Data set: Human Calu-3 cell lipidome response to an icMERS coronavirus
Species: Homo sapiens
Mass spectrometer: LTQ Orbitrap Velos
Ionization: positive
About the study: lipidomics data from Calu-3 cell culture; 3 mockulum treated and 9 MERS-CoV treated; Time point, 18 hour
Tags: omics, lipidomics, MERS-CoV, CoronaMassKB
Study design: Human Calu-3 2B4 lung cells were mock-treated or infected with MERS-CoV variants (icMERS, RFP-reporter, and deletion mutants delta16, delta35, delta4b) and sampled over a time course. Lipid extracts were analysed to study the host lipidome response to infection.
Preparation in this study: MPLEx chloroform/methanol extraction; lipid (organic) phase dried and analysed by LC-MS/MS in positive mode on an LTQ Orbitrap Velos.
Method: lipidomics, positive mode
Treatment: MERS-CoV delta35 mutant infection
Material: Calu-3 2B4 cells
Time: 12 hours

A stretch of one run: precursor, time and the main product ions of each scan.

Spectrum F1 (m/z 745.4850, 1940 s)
**+++ > 20 %** 184.0726	219.1737
**++ 5–20 %** 117.0697	163.1105	185.0764	193.1014	463.2168	466.4519	719.8788	745.4828
**+ ≤ 5 %** 156.0894	304.2292	337.1960	337.9343	642.3568

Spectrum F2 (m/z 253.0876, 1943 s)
**+++ > 20 %** 59.0337	192.9208	195.0290	196.1665	210.9488	217.1046	235.1275
**++ 5–20 %** 111.0528	123.0748	151.0606	168.9952	177.0455	179.0332	207.0599	209.1864	218.2368	225.1491	236.1434

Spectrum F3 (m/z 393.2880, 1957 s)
**+++ > 20 %** 71.0693	113.0543	114.0342	148.9437	149.9240	150.9405	167.9484	280.1072	281.1023	375.3901
**++ 5–20 %** 167.0251	168.9848	261.2869	262.1130	263.1706	279.1900	335.3786	376.2104

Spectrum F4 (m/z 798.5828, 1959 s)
**+++ > 20 %** 208.0703	558.4405	591.7678	613.7120	657.6072	697.5697	700.5360	713.2386	714.3649	717.5281	722.3085	739.7712	740.6234	762.3887	777.0860	780.6662	781.7487
**++ 5–20 %** 414.4818

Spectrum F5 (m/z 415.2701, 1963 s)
**+++ > 20 %** 301.1400	302.1433	415.2708
**++ 5–20 %** 171.0046	189.0152	190.0183	303.1458
**+ ≤ 5 %** 172.0077

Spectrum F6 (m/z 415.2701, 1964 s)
**+++ > 20 %** 301.1445	302.1440	303.1577
**++ 5–20 %** 397.3408

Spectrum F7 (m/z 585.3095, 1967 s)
**+++ > 20 %** 194.9563	413.3361	497.5404	500.1192	501.0976	525.3441	527.5880	529.3359	567.5046	568.5231
**++ 5–20 %** 261.2898	415.3466	473.1543	477.3026	505.0315	509.5280	553.4662	576.8104

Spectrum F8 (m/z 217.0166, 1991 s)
**+++ > 20 %** 154.9429	156.9713	173.0025	175.0541	199.0963
**++ 5–20 %** 129.0578	132.9996	158.1318	173.8226	175.9727	189.1389
**+ ≤ 5 %** 111.0853	119.1453	135.1245	160.8830	199.9524

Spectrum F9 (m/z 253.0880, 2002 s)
**+++ > 20 %** 59.0713	193.0898	195.0168	211.0133	217.1391	235.1523	236.1951
**++ 5–20 %** 138.1134	151.0922	153.0527	169.0540	196.0775	197.1765	207.1755	210.1353	218.1341	224.9420
**+ ≤ 5 %** 234.1017

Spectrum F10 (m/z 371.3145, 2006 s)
**+++ > 20 %** 128.9740	146.9700	241.1144	259.1405
**++ 5–20 %** 110.9777	329.0894	335.3372	353.3439

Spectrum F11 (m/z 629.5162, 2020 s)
**+++ > 20 %** 476.4135	517.4312	518.4435
**++ 5–20 %** 431.3297	475.4099	487.4261	543.5449
**+ ≤ 5 %** 363.2467	461.3790

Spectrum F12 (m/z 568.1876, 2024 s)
**+++ > 20 %** 371.1191	519.1639
**++ 5–20 %** 549.6068	550.5464	551.4377

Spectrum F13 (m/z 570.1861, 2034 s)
**+++ > 20 %** 373.1801	521.0953	553.4073
**++ 5–20 %** 371.1504	372.2097	484.9005	485.6578	509.4829	512.5825	525.9661	551.3842	552.4087	561.9051
**+ ≤ 5 %** 312.2661	510.5246	528.5362

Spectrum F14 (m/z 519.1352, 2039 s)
**+++ > 20 %** 281.0311	299.0710	501.4351	503.1242
**++ 5–20 %** 221.0957	363.2815	389.4286	459.4548	461.4279	473.5229	474.7312	475.5166	500.5139	502.4977
**+ ≤ 5 %** 364.3153	393.0353	431.4103	437.2262

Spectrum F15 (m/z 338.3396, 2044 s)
**+++ > 20 %** 256.2533	282.3532	321.2968
**++ 5–20 %** 257.2681	265.2975	303.3724
**+ ≤ 5 %** 97.0394	226.2428	254.2007

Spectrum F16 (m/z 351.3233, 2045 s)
**+++ > 20 %** 95.0849	97.1006	109.1007	111.1162	113.0590	123.1163	137.1319	141.0902	151.1478	165.1268	165.1635	179.1790	183.1371	193.1580	249.2205	315.3036	333.3135	351.3217

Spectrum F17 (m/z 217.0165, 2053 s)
**+++ > 20 %** 155.0404	157.0226	173.0707	199.1747
**++ 5–20 %** 114.0217	115.0422	121.0529	157.9167	161.1088	175.1271	175.9197
**+ ≤ 5 %** 171.1279

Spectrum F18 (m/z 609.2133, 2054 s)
**+++ > 20 %** 549.5906	551.5578	565.3863	590.5750	591.5408	592.4374
**++ 5–20 %** 295.2780	312.2024	355.1077	389.4705	414.2459	415.2843	524.2499	547.4982	548.6656	550.8360	566.1881	573.6809

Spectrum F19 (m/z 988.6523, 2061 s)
**+++ > 20 %** 313.1944	513.3555	713.4449
**++ 5–20 %** 255.0951	401.2054	841.5389

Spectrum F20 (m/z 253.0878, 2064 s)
**+++ > 20 %** 193.0137	195.0038	210.9377	235.1791	236.1721
**++ 5–20 %** 122.9822	138.0890	169.0147	178.0920	196.2006	197.2001	207.1827	217.1632
**+ ≤ 5 %** 99.0941	151.0121	177.0676	189.1939	225.0899

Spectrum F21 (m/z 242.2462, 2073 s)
**+++ > 20 %** 168.0232	182.0015	184.1835	197.2358	206.1975	224.1142	225.0803
**++ 5–20 %** 124.1585	128.1361	144.1630	182.9232	186.0790	186.9759	200.0149	207.1303	208.0206	214.1510	222.1181

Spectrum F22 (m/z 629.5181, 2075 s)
**+++ > 20 %** 517.3958	629.5200
**++ 5–20 %** 431.3356	475.3974	543.4601
**+ ≤ 5 %** 363.2733	461.3336	487.3976	614.4977

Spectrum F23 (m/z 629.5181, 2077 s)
**+++ > 20 %** 431.3759	517.4120
**++ 5–20 %** 461.3563	475.4450	487.4375	543.4761

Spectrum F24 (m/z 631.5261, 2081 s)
**+++ > 20 %** 518.3987	519.4010	631.5259
**++ 5–20 %** 431.3348	432.3380	433.3404	475.3976	476.4003	477.4039	545.4644
**+ ≤ 5 %** 363.2709	364.2759	454.9704	462.3336	517.3940	544.4626	558.4728	616.5030

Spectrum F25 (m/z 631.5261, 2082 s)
**+++ > 20 %** 518.4921	519.4574
**++ 5–20 %** 431.3816	432.3997	433.3456	476.4642	477.4507	489.4348	517.5113	520.4304	544.5806	545.5673
**+ ≤ 5 %** 488.4908	613.5732	614.4559

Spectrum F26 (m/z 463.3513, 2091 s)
**+++ > 20 %** 109.1008	123.1173	128.9532	288.8831	303.0772	332.7866	392.2308	433.9755	445.4073

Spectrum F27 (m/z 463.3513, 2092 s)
**+++ > 20 %** 445.4287	446.2507
**++ 5–20 %** 363.3719	369.0263	378.0845	379.1656	389.4244	393.3011	403.2803	405.3811	417.4855
**+ ≤ 5 %** 333.2974	365.2788	375.1845	391.3355	407.3000	421.4019	427.4335

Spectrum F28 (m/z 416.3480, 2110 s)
**+++ > 20 %** 304.2346
**++ 5–20 %** 305.2458
**+ ≤ 5 %** 399.2858

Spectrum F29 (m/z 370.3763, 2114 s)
**+++ > 20 %** 195.0354	352.3556
**++ 5–20 %** 116.9674	268.9490	310.9959	329.0060
**+ ≤ 5 %** 353.0427

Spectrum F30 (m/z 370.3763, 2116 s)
**+++ > 20 %** 329.0083	352.3810	353.2045	355.0746
**++ 5–20 %** 194.9728	253.0571	295.0205	311.2077	334.3590
**+ ≤ 5 %** 124.1155	323.3815

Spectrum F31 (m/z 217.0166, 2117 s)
**+++ > 20 %** 155.1249	157.0318	173.0316	199.0722
**++ 5–20 %** 111.0755	115.0630	133.0772	158.0455	175.1332	175.9837
**+ ≤ 5 %** 118.9913

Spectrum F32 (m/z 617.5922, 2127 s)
**+++ > 20 %** 320.2906	599.5385
**++ 5–20 %** 505.5364	532.4007	533.2313	535.1171	541.4436	557.5765	559.4564	574.4814	582.2521	600.5425
**+ ≤ 5 %** 334.2546	511.9940	545.4041	558.4222	577.3765

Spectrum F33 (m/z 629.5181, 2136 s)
**+++ > 20 %** 517.3956	629.5197
**++ 5–20 %** 431.3353	475.3973	543.4599
**+ ≤ 5 %** 283.2622	363.2725	461.3331	487.3976	614.4973

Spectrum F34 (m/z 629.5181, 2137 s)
**+++ > 20 %** 431.4168	517.4957
**++ 5–20 %** 461.3907	475.4999	487.5211	518.4516	543.5179
**+ ≤ 5 %** 364.3507

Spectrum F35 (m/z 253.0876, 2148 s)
**+++ > 20 %** 192.9695	194.9448	210.9279	235.1228	236.1919
**++ 5–20 %** 137.0969	138.0851	151.1252	169.0177	176.9650	178.1575	194.1464	196.1640	207.2033	209.1135	217.1407	225.2092
**+ ≤ 5 %** 179.1548

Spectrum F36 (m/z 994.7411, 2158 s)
**+++ > 20 %** 277.1710	278.1944	295.2061	296.1896	351.2620	352.3488	516.4899	535.4949	627.5490	628.5378	629.6170	645.5411	646.6195	647.5776	665.5475	905.8438	941.7964	977.8334

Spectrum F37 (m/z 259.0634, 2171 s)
**+++ > 20 %** 156.9324	175.2092	198.8490	217.1400	242.1922
**++ 5–20 %** 95.1039	141.1105	151.0963	161.0630	163.1625	174.0544	184.0375	187.0970	193.1970	195.1061	200.9828	213.2008	214.1615

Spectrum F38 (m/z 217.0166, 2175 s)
**+++ > 20 %** 154.9901	157.0195	173.1173	199.0457
**++ 5–20 %** 114.1558	115.0696	147.0583	158.0226	161.0904	175.0613	176.0381	189.2342
**+ ≤ 5 %** 140.1768	183.2319

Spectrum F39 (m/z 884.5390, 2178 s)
**+++ > 20 %** 744.4818	797.5338	798.6793	799.5044	800.4283	825.6675	866.7078	867.6595
**++ 5–20 %** 600.3817	641.2742	675.4695	742.4068	780.7192	803.6075	812.9813	824.8644	840.6681	842.3511

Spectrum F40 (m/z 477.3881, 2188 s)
**+++ > 20 %** 459.4957	460.5252
**++ 5–20 %** 151.0669	300.3676	393.2234	417.3724	418.3810	419.3933	433.7537	434.7173	441.4616	458.6731	469.1667
**+ ≤ 5 %** 109.0400	387.4199	394.9194	421.3363

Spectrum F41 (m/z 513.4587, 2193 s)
**+++ > 20 %** 458.3580	495.4385
**++ 5–20 %** 402.3162	431.1803	453.3301	455.2890	477.3924	496.4729	504.7896
**+ ≤ 5 %** 429.1795

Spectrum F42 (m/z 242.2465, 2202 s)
**+++ > 20 %** 224.1820	225.0776
**++ 5–20 %** 116.0842	136.9025	181.7989	183.0970	184.0855	189.1274	197.1182	197.8801	199.1541	200.0398	206.1138	206.9846
**+ ≤ 5 %** 88.0849	156.0922

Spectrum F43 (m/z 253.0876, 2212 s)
**+++ > 20 %** 59.0618	192.9864	194.9881	210.9273	235.1314
**++ 5–20 %** 111.0270	138.0931	178.1118	196.1213	197.1130	207.2490	217.0653	236.2448
**+ ≤ 5 %** 128.9545	223.8397

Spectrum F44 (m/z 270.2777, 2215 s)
**+++ > 20 %** 206.9517	252.2661	253.2027
**++ 5–20 %** 184.9780	189.0202	195.2160	198.1362	201.0561	210.0583	214.0569	224.1131	227.9180	234.2156	235.2764
**+ ≤ 5 %** 125.1589	152.1866	155.0027	192.1540

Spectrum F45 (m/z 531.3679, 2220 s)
**+++ > 20 %** 473.4680	513.5092	514.4412
**++ 5–20 %** 317.2448	419.2739	431.3710	446.1915	447.0895	457.4953	468.0311	471.4151	472.6797	487.3883	488.4274	495.5588	496.5254	512.6830	522.9401

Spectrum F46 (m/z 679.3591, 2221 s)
**+++ > 20 %** 594.3383	619.5601	621.4011	660.6451	661.5334	662.6457
**++ 5–20 %** 307.0017	367.3239	439.0786	509.6562	581.4252	593.5074	605.8558	617.5219	622.7605	633.6110	643.4750	644.6523

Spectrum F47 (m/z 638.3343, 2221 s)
**+++ > 20 %** 337.0227	338.0252	393.0853	394.0884	525.1786	526.1817	582.2438
**++ 5–20 %** 128.9530	147.1165	239.0462	470.1174	581.2421

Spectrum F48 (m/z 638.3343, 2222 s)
**+++ > 20 %** 582.3489	621.4323
**++ 5–20 %** 581.3702	620.8030

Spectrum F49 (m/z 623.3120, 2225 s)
**+++ > 20 %** 433.1527	434.1561	623.3146
**++ 5–20 %** 147.1165	244.9969	377.0905	378.0937	435.1583
**+ ≤ 5 %** 148.1198	189.1635	239.0464	295.1084	296.1120	321.0274	566.2488

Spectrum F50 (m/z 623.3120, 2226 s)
**+++ > 20 %** 433.2343	434.2237	623.3033
**++ 5–20 %** 435.2292	510.3044	566.3522	567.3975
**+ ≤ 5 %** 279.1964	295.1394	321.0547	351.2550	352.2261	377.1500	378.1515	454.2121	509.3473	511.2660

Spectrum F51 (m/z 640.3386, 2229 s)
**+++ > 20 %** 623.4162
**++ 5–20 %** 584.4231	622.6604

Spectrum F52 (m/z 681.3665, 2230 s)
**+++ > 20 %** 621.3515	622.3427
**++ 5–20 %** 500.5416	583.4178	623.4645	663.6241	664.4460
**+ ≤ 5 %** 470.9778	596.5869

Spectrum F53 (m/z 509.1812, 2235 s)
**+++ > 20 %** 453.2380
**++ 5–20 %** 223.0973	279.1690	397.1362	454.0795

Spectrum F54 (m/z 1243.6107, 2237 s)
**+++ > 20 %** 621.3306	622.3279	623.3609

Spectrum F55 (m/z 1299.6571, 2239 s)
**+++ > 20 %** 615.6958	660.5128	677.1219	678.8597	745.7297	851.6453	882.6946	929.3884	1066.7102	1155.1206	1159.5265	1177.2181	1178.3138	1214.6560	1237.7112	1248.8179	1256.7301	1284.5012

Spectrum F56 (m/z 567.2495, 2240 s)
**+++ > 20 %** 510.2976	511.2561
**++ 5–20 %** 336.2203	337.2162	509.2891
**+ ≤ 5 %** 272.1958	335.1919	454.2077	455.1873

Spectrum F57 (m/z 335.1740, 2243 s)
**+++ > 20 %** 223.0652	243.1832	271.2132	279.1395
**++ 5–20 %** 213.1370	215.1591	277.1612	281.1508

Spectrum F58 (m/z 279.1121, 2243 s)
**+++ > 20 %** 215.0954	223.0047
**++ 5–20 %** 159.0059	187.1172	193.0463	205.0158	261.1703
**+ ≤ 5 %** 197.0985

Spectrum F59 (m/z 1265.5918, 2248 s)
**+++ > 20 %** 643.4293	644.4075	645.3769

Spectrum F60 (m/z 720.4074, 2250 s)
**+++ > 20 %** 621.3484
**+ ≤ 5 %** 183.9886

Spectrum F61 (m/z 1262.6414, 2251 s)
**+++ > 20 %** 951.1490	951.9913
**++ 5–20 %** 800.6765	952.9124	1057.4397
**+ ≤ 5 %** 1113.6620	1244.4392

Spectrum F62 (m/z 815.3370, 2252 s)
**+++ > 20 %** 116.9673	184.0726	195.0354
**++ 5–20 %** 120.0462	185.0781	431.2150	472.5268	505.2241	562.7860
**+ ≤ 5 %** 120.0397	148.1740	274.0317	339.7273	582.8606	633.9118

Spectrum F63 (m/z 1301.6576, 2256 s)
**+++ > 20 %** 584.4223	813.0193	845.5081	925.7657	945.2756	1095.5242	1184.3844	1215.4348	1216.4884	1227.5302	1243.8787	1258.0844	1266.1974	1284.0558	1285.1805	1293.2966
**++ 5–20 %** 868.3107	1082.0200

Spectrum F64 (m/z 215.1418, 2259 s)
**+++ > 20 %** 159.0567
**++ 5–20 %** 173.1204	187.2104	197.1028
**+ ≤ 5 %** 145.0641

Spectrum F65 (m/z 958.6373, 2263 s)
**+++ > 20 %** 279.1137	453.1219	509.1832	621.3083
**++ 5–20 %** 215.1428	223.0508	271.2050	335.1758	433.1506	565.2462

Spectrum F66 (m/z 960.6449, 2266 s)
**+++ > 20 %** 621.4533	622.4102	623.3886

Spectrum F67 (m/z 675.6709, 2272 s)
**+++ > 20 %** 184.0728	185.0761	338.3389
**++ 5–20 %** 111.9473	128.9528	135.1169	186.0771	203.9314	258.2050	303.3018	321.3133	511.0178	566.7607	624.0283
**+ ≤ 5 %** 116.8552	127.8971	177.2272

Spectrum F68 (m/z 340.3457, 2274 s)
**+++ > 20 %** 305.3303	323.3652
**++ 5–20 %** 304.3772	322.3914

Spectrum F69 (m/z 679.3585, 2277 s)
**+++ > 20 %** 184.0845	339.3021	539.2919	579.4259	597.1906	619.5201	621.4876	623.7207	651.8407	661.0070	661.6290	662.5069
**++ 5–20 %** 342.0272	382.3442	525.3619	595.6556	616.5536	649.7275

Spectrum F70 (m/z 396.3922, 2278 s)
**+++ > 20 %** 223.0511	241.0616
**++ 5–20 %** 128.9529	159.0795	175.0142	205.0410	284.3291
**+ ≤ 5 %** 143.0854	378.3672

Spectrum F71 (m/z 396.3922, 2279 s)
**+++ > 20 %** 222.9960	284.3232	378.3146	379.3286
**++ 5–20 %** 109.1423	241.0100	306.2834	311.0711	322.2503	325.3163	335.3149	336.3158	337.3079	338.2713	350.2481	354.1880	360.3641	361.2988

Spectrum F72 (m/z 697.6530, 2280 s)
**+++ > 20 %** 323.3481	518.6149	578.5778	599.7213	600.6169	637.4749	638.6089	639.5681	641.3105	655.3198	679.6364	680.4719
**++ 5–20 %** 487.2988	565.6655	567.5599	577.5683	612.6559	656.5224

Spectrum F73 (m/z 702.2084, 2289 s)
**+++ > 20 %** 223.0568	297.0636	355.1623	371.1920	429.1216	445.1256	667.1771
**++ 5–20 %** 206.9941	281.1449	364.3498	519.2630	617.2825	646.3668	651.2802	657.8973	683.6786	684.6122	685.5023

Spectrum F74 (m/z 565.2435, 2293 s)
**+++ > 20 %** 509.2422
**++ 5–20 %** 271.1678	279.1224	335.2247	453.1317	547.6126
**+ ≤ 5 %** 241.1849	371.1228
